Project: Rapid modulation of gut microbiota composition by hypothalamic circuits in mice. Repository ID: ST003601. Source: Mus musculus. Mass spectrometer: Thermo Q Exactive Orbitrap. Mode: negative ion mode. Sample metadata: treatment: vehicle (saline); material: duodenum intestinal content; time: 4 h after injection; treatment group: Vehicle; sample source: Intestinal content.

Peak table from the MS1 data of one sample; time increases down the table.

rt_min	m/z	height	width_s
30.01	189.0416	3.5e4	39
30.01	217.0300	2.3e4	39
30.01	168.0313	2.1e4	48
30.07	138.0320	1.0e5	100
30.07	112.9911	7.7e4	107
30.07	183.0571	6.5e4	119
30.07	119.9502	4.3e4	29
30.07	313.0983	3.8e4	39
30.12	194.0831	2.7e4	81
30.18	90.9805	1.5e5	23
30.18	183.0049	1.1e5	16
30.18	156.0676	2.7e4	42
30.23	132.9930	8.2e5	190
30.23	132.8691	6.3e5	58
30.23	91.0073	5.7e5	26
30.23	112.9828	6.6e4	45
30.23	114.0209	6.4e4	90
30.23	134.9770	4.0e4	74
30.23	202.9296	3.2e4	29
30.23	247.9886	2.8e4	39
30.23	204.0422	2.4e4	26
30.23	160.0628	2.0e4	32
30.28	128.9956	2.5e4	16
30.28	148.0295	2.4e4	32
30.28	338.8133	1.7e4	29
30.34	66.0097	4.2e5	107
30.34	146.9610	5.1e4	26
30.34	155.0109	3.2e4	26
30.34	332.9160	2.7e4	55
30.34	154.9294	1.9e4	45
30.39	83.0255	4.6e5	145
30.39	182.9826	4.1e5	19
30.39	228.9851	2.5e5	219
30.39	140.0113	6.1e4	90
30.39	122.0372	3.9e4	26
30.39	210.8432	3.9e4	113
30.39	112.8973	3.2e4	155
30.39	162.0570	2.9e4	71
30.39	190.0191	2.5e4	29
30.39	311.7940	2.5e4	29
30.39	127.0050	2.4e4	19
30.39	180.9245	2.1e4	29
30.45	183.0006	1.2e5	23
30.45	179.0217	2.1e4	26
30.50	182.9979	3.1e5	94
30.50	113.0192	2.1e4	32
30.50	130.0424	2.0e4	58
30.55	182.9247	6.2e4	109
30.55	91.0170	3.7e4	84
30.61	182.9813	3.9e5	113
30.61	208.8455	3.2e4	71
30.61	120.0215	2.8e4	94
30.61	126.8823	2.7e4	36
30.61	121.9526	2.3e4	55
30.61	164.0114	2.2e4	36
30.66	145.9247	2.6e4	23
30.66	155.0109	2.5e4	13
30.66	152.0112	2.0e4	36
30.72	362.9732	3.2e4	36
30.72	84.0207	2.5e4	65
30.77	91.0014	6.4e5	36
30.77	162.8429	7.7e4	39
30.77	112.9829	6.1e4	29
30.77	137.0004	5.7e4	42
30.77	91.9911	4.6e4	23
30.77	200.9320	3.7e4	87
30.77	208.9858	2.9e4	68
30.77	154.9198	2.6e4	29
30.77	183.0192	2.5e4	29
30.77	205.0364	2.4e4	39
30.77	136.0357	2.3e4	62
30.77	180.9741	2.2e4	68
30.77	133.9928	1.6e4	20
30.83	182.9732	4.9e4	29
30.83	91.0184	2.6e4	36
30.83	127.0526	2.6e4	42
30.83	68.0142	2.3e4	23
30.83	170.8559	1.9e4	33
30.88	183.0549	7.4e4	62
30.88	174.9649	3.0e4	65
30.88	193.8554	2.6e4	45
30.93	166.8616	6.2e4	65
30.93	149.9893	4.5e4	71
30.93	119.9871	3.6e4	65
30.93	186.0426	3.0e4	45
30.93	121.0419	2.6e4	62
30.93	142.0157	2.5e4	42
30.93	202.9577	2.2e4	19
30.99	82.9723	5.2e5	100
30.99	150.0019	4.2e4	68
30.99	99.0095	3.7e4	171
30.99	153.8697	3.1e4	33
30.99	205.8401	3.0e4	26
30.99	172.9587	2.4e4	58
31.04	228.9788	8.6e4	23
31.04	182.9220	7.6e4	39
31.04	332.9161	3.2e4	36
31.04	158.0581	3.1e4	133
31.04	181.9481	2.6e4	26
31.04	331.9189	2.5e4	29
